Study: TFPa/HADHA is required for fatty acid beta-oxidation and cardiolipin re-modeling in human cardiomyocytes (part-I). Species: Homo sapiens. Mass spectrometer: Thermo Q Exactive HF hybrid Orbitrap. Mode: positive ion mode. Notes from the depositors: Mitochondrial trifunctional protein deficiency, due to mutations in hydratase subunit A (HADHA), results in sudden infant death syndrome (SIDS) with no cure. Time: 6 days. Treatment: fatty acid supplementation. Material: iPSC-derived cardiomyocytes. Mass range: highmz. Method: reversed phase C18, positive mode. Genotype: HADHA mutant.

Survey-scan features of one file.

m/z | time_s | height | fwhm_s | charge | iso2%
1597.578 | 298 | 1.2e5 | 2 | - | -
1544.256 | 298 | 2.2e5 | 3 | - | -
1963.864 | 298 | 1.9e5 | 4 | 1 | 104
1957.874 | 298 | 1.7e5 | 5 | - | -
1576.602 | 298 | 1.5e5 | 4 | - | -
1531.596 | 298 | 4.6e4 | 3 | - | -
1488.038 | 299 | 2.9e5 | 3 | 1 | -
1594.613 | 299 | 1.8e5 | 10 | - | -
1977.370 | 299 | 1.4e5 | 10 | - | -
1210.350 | 299 | 1.1e5 | 3 | 2 | -
1560.126 | 299 | 4.3e5 | 3 | 1 | -
1566.640 | 299 | 4.3e5 | 3 | 1 | -
1479.118 | 299 | 4.2e5 | 6 | - | -
1502.014 | 299 | 3.6e5 | 3 | 1 | -
1555.609 | 299 | 3.6e5 | 5 | 1 | 70
1938.379 | 299 | 3.3e5 | 8 | 1 | 65
1578.642 | 299 | 3.1e5 | 3 | - | -
1644.098 | 299 | 2.8e5 | 4 | - | -
1947.881 | 299 | 2.5e5 | 3 | 1 | -
1971.893 | 299 | 2.5e5 | 4 | 1 | 74
1963.373 | 299 | 2.3e5 | 5 | - | -
1928.369 | 299 | 2.3e5 | 5 | 1 | -
1959.378 | 299 | 2.3e5 | 4 | 1 | -
1536.107 | 299 | 2.3e5 | 2 | - | -
1938.850 | 299 | 2.3e5 | 9 | 1 | -
1951.875 | 299 | 2.2e5 | 9 | 1 | 73
1950.378 | 299 | 2.1e5 | 4 | - | -
1952.381 | 299 | 1.9e5 | 7 | 2 | -
1568.465 | 299 | 1.8e5 | 2 | - | -
1916.854 | 299 | 1.7e5 | 3 | - | -
1988.366 | 299 | 1.6e5 | 3 | - | -
1998.883 | 299 | 1.5e5 | 3 | - | -
1608.602 | 299 | 1.5e5 | 3 | - | -
1914.872 | 299 | 1.5e5 | 8 | - | -
1924.872 | 299 | 1.4e5 | 4 | 2 | -
1613.101 | 299 | 1.3e5 | 4 | - | -
1602.633 | 299 | 1.3e5 | 2 | - | -
1600.596 | 299 | 1.3e5 | 2 | - | -
1227.830 | 299 | 1.3e5 | 2 | - | -
1604.609 | 299 | 1.3e5 | 4 | 1 | -
1615.617 | 299 | 1.2e5 | 2 | 1 | -
1994.376 | 299 | 1.1e5 | 4 | - | -
1959.891 | 300 | 2.6e5 | 8 | 1 | 99
1546.580 | 300 | 2.3e5 | 4 | 1 | -
1461.070 | 300 | 1.9e5 | 3 | - | -
1494.048 | 300 | 1.7e5 | 3 | 1 | -
1941.353 | 300 | 1.6e5 | 8 | - | -
1606.594 | 300 | 1.4e5 | 4 | - | -
1970.398 | 300 | 1.3e5 | 3 | 1 | -
1904.836 | 300 | 1.1e5 | 4 | 1 | -
1511.078 | 300 | 1.0e5 | 4 | - | -
1620.597 | 300 | 8.9e4 | 3 | 2 | -
1628.597 | 300 | 4.7e4 | 5 | - | -
1965.380 | 300 | 1.9e5 | 4 | - | -
1990.857 | 300 | 1.2e5 | 3 | 1 | -
1990.361 | 300 | 1.0e5 | 3 | - | -
1203.331 | 300 | 9.3e4 | 2 | - | -
1234.313 | 300 | 4.7e4 | 4 | - | -
1581.623 | 301 | 3.4e5 | 2 | 2 | -
1609.101 | 301 | 1.3e5 | 4 | - | -
1622.586 | 301 | 9.4e4 | 3 | - | -
1905.351 | 301 | 9.3e4 | 3 | - | -
1618.604 | 301 | 9.0e4 | 3 | - | -
1914.843 | 301 | 8.4e4 | 6 | - | -
1629.098 | 301 | 4.2e5 | 4 | - | -
1695.143 | 301 | 2.9e5 | 3 | 1 | 74
1632.111 | 301 | 2.3e5 | 4 | - | -
1653.092 | 301 | 1.9e5 | 3 | 1 | -
1593.611 | 301 | 1.8e5 | 6 | - | -
1571.582 | 301 | 1.8e5 | 6 | - | -
1595.596 | 301 | 1.7e5 | 5 | 1 | -
1531.052 | 301 | 1.7e5 | 5 | - | -
1573.589 | 301 | 1.6e5 | 4 | - | -
1975.864 | 301 | 1.5e5 | 5 | - | -
1452.104 | 301 | 1.4e5 | 4 | 1 | -
1979.349 | 301 | 1.3e5 | 11 | - | -
1919.362 | 301 | 1.2e5 | 4 | 1 | -
1607.597 | 301 | 1.2e5 | 5 | - | -
1610.063 | 301 | 1.1e5 | 3 | - | -
1534.572 | 301 | 1.0e5 | 5 | - | -
1431.027 | 301 | 9.5e4 | 4 | - | -
1719.124 | 301 | 9.2e4 | 2 | - | -
1631.579 | 301 | 9.1e4 | 4 | - | -
1992.357 | 301 | 8.9e4 | 3 | - | -
1633.606 | 301 | 8.8e4 | 3 | - | -
1549.592 | 301 | 8.6e4 | 6 | - | -
1599.577 | 301 | 8.6e4 | 3 | - | -
1982.368 | 301 | 7.5e4 | 2 | - | -
1536.581 | 301 | 7.1e4 | 4 | - | -
1486.084 | 302 | 3.1e5 | 3 | 1 | -
1477.142 | 302 | 2.6e5 | 5 | - | -
1559.591 | 302 | 2.1e5 | 5 | 1 | 60
1943.358 | 302 | 2.0e5 | 7 | - | -
1303.787 | 302 | 1.7e5 | 2 | 1 | -
1669.105 | 302 | 1.7e5 | 5 | 1 | -
1954.352 | 302 | 1.6e5 | 6 | - | -
1480.122 | 302 | 1.5e5 | 4 | - | -
1967.371 | 302 | 1.5e5 | 4 | - | -
1964.858 | 302 | 1.3e5 | 5 | - | -
1968.847 | 302 | 1.3e5 | 3 | - | -
1448.069 | 302 | 1.2e5 | 3 | 1 | -
1644.187 | 302 | 1.2e5 | 2 | - | -
1281.800 | 302 | 1.2e5 | 4 | - | -
1584.592 | 302 | 1.2e5 | 3 | 1 | -
1977.848 | 302 | 1.2e5 | 3 | 1 | -
1918.844 | 302 | 1.1e5 | 5 | - | -
1778.144 | 302 | 1.1e5 | 2 | 1 | 53
1456.038 | 303 | 3.1e5 | 4 | 1 | -
1931.360 | 303 | 1.7e5 | 8 | - | -
1451.123 | 303 | 1.5e5 | 3 | - | -
1973.836 | 303 | 8.9e4 | 5 | 1 | -
1271.815 | 303 | 7.1e4 | 3 | - | -
1577.036 | 303 | 2.7e5 | 3 | - | -
1699.066 | 303 | 1.7e5 | 3 | 1 | -
1969.342 | 303 | 1.0e5 | 3 | - | -
1588.565 | 303 | 8.8e4 | 4 | - | -
1984.847 | 303 | 7.8e4 | 8 | - | -
1917.327 | 303 | 7.6e4 | 2 | - | -
1625.081 | 303 | 7.3e4 | 4 | - | -
1599.012 | 303 | 6.8e4 | 2 | - | -
1935.845 | 303 | 2.4e5 | 1 | - | -
1563.054 | 303 | 2.4e5 | 4 | - | -
1554.571 | 303 | 2.2e5 | 5 | - | -
1948.348 | 303 | 2.1e5 | 5 | 1 | 71
1550.569 | 303 | 2.0e5 | 5 | 1 | -
1948.840 | 303 | 1.9e5 | 2 | 1 | -
1927.342 | 303 | 1.7e5 | 3 | 1 | -
1939.846 | 303 | 1.7e5 | 4 | - | -
1575.573 | 303 | 1.6e5 | 4 | - | -
1565.560 | 303 | 1.3e5 | 3 | - | -
1297.833 | 303 | 1.3e5 | 3 | 1 | -
1989.359 | 303 | 1.1e5 | 3 | - | -
1921.839 | 303 | 1.1e5 | 3 | 1 | -
1998.841 | 303 | 9.2e4 | 2 | - | -
1984.334 | 303 | 7.4e4 | 2 | 1 | -
1533.363 | 303 | 6.2e4 | 2 | - | -
1329.800 | 303 | 5.4e4 | 5 | 1 | -
1937.340 | 304 | 2.2e5 | 5 | 2 | -
1926.835 | 304 | 2.0e5 | 2 | - | -
1933.350 | 304 | 1.7e5 | 6 | 2 | -
1932.852 | 304 | 1.6e5 | 5 | 1 | -
1942.338 | 304 | 1.6e5 | 4 | - | -
1958.342 | 304 | 1.5e5 | 6 | 2 | -
1987.846 | 304 | 1.2e5 | 6 | 1 | -
1960.841 | 304 | 1.1e5 | 3 | - | -
1460.112 | 304 | 1.0e5 | 2 | - | -
1912.332 | 304 | 9.7e4 | 2 | - | -
1965.348 | 304 | 9.0e4 | 6 | - | -
1971.841 | 304 | 8.9e4 | 3 | - | -
1439.022 | 304 | 8.2e4 | 4 | - | -
1524.316 | 304 | 6.7e4 | 2 | - | -
1617.572 | 304 | 3.3e4 | 2 | - | -
1563.586 | 304 | 2.7e5 | 4 | 1 | -
1954.849 | 304 | 1.4e5 | 5 | 2 | -
1997.363 | 304 | 6.4e4 | 7 | - | -
1909.833 | 304 | 5.8e4 | 2 | 1 | -
1908.336 | 304 | 5.1e4 | 4 | 1 | -
1504.033 | 305 | 2.6e5 | 4 | 1 | -
1572.593 | 305 | 2.5e5 | 7 | 1 | 70
1922.350 | 305 | 1.9e5 | 3 | - | -
1555.571 | 305 | 1.8e5 | 4 | 1 | -
1959.351 | 305 | 1.6e5 | 5 | 1 | 76
1942.359 | 305 | 1.6e5 | 8 | - | -
1923.850 | 305 | 1.4e5 | 5 | - | -
1562.608 | 305 | 1.3e5 | 3 | - | -
1532.311 | 305 | 1.3e5 | 5 | 1 | -
1924.353 | 305 | 1.2e5 | 5 | 1 | -
1538.574 | 305 | 1.2e5 | 2 | 1 | 64
1918.351 | 305 | 1.1e5 | 7 | - | -
1920.844 | 305 | 1.0e5 | 4 | 2 | -
1579.565 | 305 | 1.0e5 | 6 | 1 | -
1972.360 | 305 | 1.0e5 | 8 | - | -
1902.332 | 305 | 1.0e5 | 3 | - | -
1911.353 | 305 | 9.6e4 | 2 | - | -
1509.077 | 305 | 4.1e5 | 2 | - | -
1476.124 | 305 | 3.2e5 | 7 | - | -
1584.113 | 305 | 3.0e5 | 10 | - | -
1638.103 | 305 | 2.6e5 | 5 | - | -
1494.081 | 305 | 2.3e5 | 4 | 1 | -
1949.351 | 305 | 2.1e5 | 2 | - | -
1432.035 | 305 | 1.9e5 | 3 | 1 | -
1940.379 | 305 | 1.8e5 | 3 | - | -
1930.353 | 305 | 1.8e5 | 7 | - | -
1569.397 | 305 | 1.7e5 | 2 | - | -
1943.859 | 305 | 1.7e5 | 5 | 2 | -
1581.610 | 305 | 1.7e5 | 3 | - | -
1950.835 | 305 | 1.7e5 | 2 | 1 | -
1952.363 | 305 | 1.7e5 | 3 | 1 | -
1968.364 | 305 | 1.6e5 | 7 | 2 | -
1970.856 | 305 | 1.6e5 | 2 | - | -
1961.862 | 305 | 1.6e5 | 5 | 1 | -
1959.854 | 305 | 1.5e5 | 6 | - | -
1982.882 | 305 | 1.3e5 | 3 | - | -
1965.389 | 305 | 1.3e5 | 2 | - | -
1928.839 | 305 | 1.3e5 | 6 | 1 | -
1586.601 | 305 | 1.3e5 | 4 | 1 | -
1972.852 | 305 | 1.2e5 | 2 | - | -
1917.838 | 305 | 1.1e5 | 3 | - | -
1462.080 | 305 | 1.0e5 | 3 | 1 | -
1467.049 | 305 | 1.0e5 | 4 | - | -
